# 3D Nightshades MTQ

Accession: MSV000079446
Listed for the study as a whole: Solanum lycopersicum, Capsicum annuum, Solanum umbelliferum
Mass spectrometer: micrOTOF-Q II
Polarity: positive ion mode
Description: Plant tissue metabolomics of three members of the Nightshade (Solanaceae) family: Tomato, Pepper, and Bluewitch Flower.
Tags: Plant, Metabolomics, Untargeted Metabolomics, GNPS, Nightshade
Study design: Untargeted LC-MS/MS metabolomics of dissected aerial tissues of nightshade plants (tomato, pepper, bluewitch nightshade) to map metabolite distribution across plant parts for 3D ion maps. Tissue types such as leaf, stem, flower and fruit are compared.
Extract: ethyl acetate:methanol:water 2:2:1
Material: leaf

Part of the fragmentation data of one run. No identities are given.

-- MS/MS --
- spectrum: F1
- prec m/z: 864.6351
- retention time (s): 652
| Mass | Relative |
| ----- | ----- |
| 95.084 | 134 |
| 137.131 | 99 |
| 204.046 | 487 |
| 205.052 | 99 |
| 206.063 | 259 |
| 207.069 | 244 |
| 218.064 | 190 |
| 244.081 | 174 |
| 260.106 | 130 |
| 263.063 | 105 |
| 264.068 | 999 |
| 265.070 | 222 |
| 266.084 | 346 |
| 267.087 | 143 |
| 270.987 | 122 |
| 304.098 | 179 |
| 319.130 | 106 |
| 320.134 | 207 |
| 387.181 | 88 |
| 583.264 | 146 |
| 861.475 | 253 |
| 862.484 | 115 |

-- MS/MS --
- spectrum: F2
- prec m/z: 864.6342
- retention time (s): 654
| Mass | Relative |
| ----- | ----- |
| 95.085 | 135 |
| 137.129 | 122 |
| 204.047 | 373 |
| 205.053 | 131 |
| 206.066 | 330 |
| 207.070 | 197 |
| 208.069 | 143 |
| 232.042 | 152 |
| 260.110 | 182 |
| 263.063 | 157 |
| 264.068 | 999 |
| 265.071 | 172 |
| 266.082 | 532 |
| 319.124 | 167 |
| 320.131 | 246 |
| 328.175 | 149 |
| 387.185 | 127 |
| 396.234 | 124 |
| 456.251 | 123 |
| 605.235 | 157 |
| 861.478 | 236 |
| 862.481 | 147 |

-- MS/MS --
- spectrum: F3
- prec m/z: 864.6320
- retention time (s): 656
| Mass | Relative |
| ----- | ----- |
| 95.086 | 228 |
| 204.044 | 444 |
| 206.061 | 341 |
| 207.069 | 184 |
| 258.091 | 112 |
| 260.104 | 197 |
| 263.059 | 212 |
| 264.066 | 999 |
| 265.072 | 146 |
| 266.082 | 546 |
| 267.085 | 116 |
| 304.102 | 268 |
| 319.119 | 153 |
| 320.126 | 291 |
| 387.184 | 116 |
| 396.231 | 120 |
| 455.240 | 125 |
| 456.249 | 115 |
| 583.253 | 132 |
| 605.233 | 134 |
| 861.477 | 314 |
| 862.483 | 120 |

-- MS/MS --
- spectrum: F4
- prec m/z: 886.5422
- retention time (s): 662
| Mass | Relative |
| ----- | ----- |
| 473.194 | 45 |
| 474.194 | 35 |
| 475.204 | 19 |
| 519.235 | 37 |
| 533.237 | 17 |
| 547.224 | 999 |
| 548.227 | 342 |
| 549.229 | 67 |
| 550.229 | 19 |
| 574.217 | 22 |
| 575.236 | 28 |
| 579.251 | 145 |
| 580.257 | 85 |
| 591.241 | 24 |
| 606.238 | 274 |
| 607.242 | 821 |
| 608.249 | 316 |
| 609.251 | 104 |
| 610.255 | 22 |
| 857.556 | 47 |
| 858.552 | 34 |
| 886.545 | 27 |

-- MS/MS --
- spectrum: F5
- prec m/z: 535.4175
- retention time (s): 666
| Mass | Relative |
| ----- | ----- |
| 95.083 | 348 |
| 105.068 | 487 |
| 107.082 | 465 |
| 119.083 | 735 |
| 121.096 | 584 |
| 133.097 | 999 |
| 145.098 | 459 |
| 147.113 | 478 |
| 157.097 | 681 |
| 159.113 | 315 |
| 171.117 | 279 |
| 183.112 | 382 |
| 185.127 | 326 |
| 195.111 | 468 |
| 197.129 | 519 |
| 201.161 | 293 |
| 211.143 | 340 |
| 213.160 | 395 |
| 267.203 | 401 |
| 269.223 | 426 |
| 444.361 | 551 |
| 445.374 | 276 |
